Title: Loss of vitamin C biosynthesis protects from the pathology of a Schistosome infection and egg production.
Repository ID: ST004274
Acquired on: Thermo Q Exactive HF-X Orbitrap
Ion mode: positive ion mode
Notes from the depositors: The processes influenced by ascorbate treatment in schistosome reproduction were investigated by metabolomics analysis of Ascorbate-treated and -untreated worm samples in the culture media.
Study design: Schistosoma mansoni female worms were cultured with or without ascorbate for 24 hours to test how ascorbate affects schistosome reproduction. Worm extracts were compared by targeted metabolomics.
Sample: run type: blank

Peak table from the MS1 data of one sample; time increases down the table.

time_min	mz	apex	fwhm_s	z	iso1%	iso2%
7.33	133.073	2.9e5	11	-	-	-
7.33	169.133	1.6e5	15	-	-	-
7.33	110.060	8.3e4	18	-	-	-
7.33	144.065	7.7e4	14	-	-	-
7.33	382.043	6.0e4	10	-	-	-
7.35	383.115	2.4e5	9	-	-	-
7.35	166.086	2.4e5	6	-	-	-
7.35	307.025	1.5e5	14	-	-	-
7.35	236.072	1.4e5	14	-	-	-
7.35	133.074	1.3e5	9	-	-	-
7.35	111.091	1.2e5	7	-	-	-
7.35	150.058	1.2e5	10	-	-	-
7.35	343.163	9.0e4	8	-	-	-
7.35	403.178	8.4e4	11	-	-	-
7.35	185.092	8.2e4	22	-	-	-
7.35	123.079	7.7e4	12	-	-	-
7.35	81.070	7.5e4	17	-	-	-
7.35	354.284	6.5e4	23	-	-	-
7.35	322.077	6.2e4	22	-	-	-
7.35	180.086	5.1e4	18	-	-	-
7.35	251.049	4.7e4	9	-	-	-
7.37	277.061	6.2e5	5	-	-	-
7.37	261.087	4.6e5	5	-	-	-
7.37	195.087	1.3e5	18	-	-	-
7.37	279.038	1.1e5	16	-	-	-
7.37	170.096	6.7e4	14	-	-	-
7.37	154.058	6.3e4	13	-	-	-
7.37	112.050	6.3e4	32	-	-	-
7.37	190.107	5.4e4	23	-	-	-
7.38	280.091	4.0e5	6	-	-	-
7.38	132.080	3.2e5	11	-	-	-
7.38	244.078	2.9e5	13	-	-	-
7.38	575.127	2.3e5	9	-	-	-
7.38	120.090	1.3e5	10	-	-	-
7.38	164.029	1.1e5	15	-	-	-
7.38	388.253	6.9e4	19	-	-	-
7.38	166.097	5.5e4	11	-	-	-
7.38	89.511	4.6e4	6	-	-	-
7.40	407.074	7.3e5	7	1	17	-
7.40	391.100	4.3e5	9	-	-	-
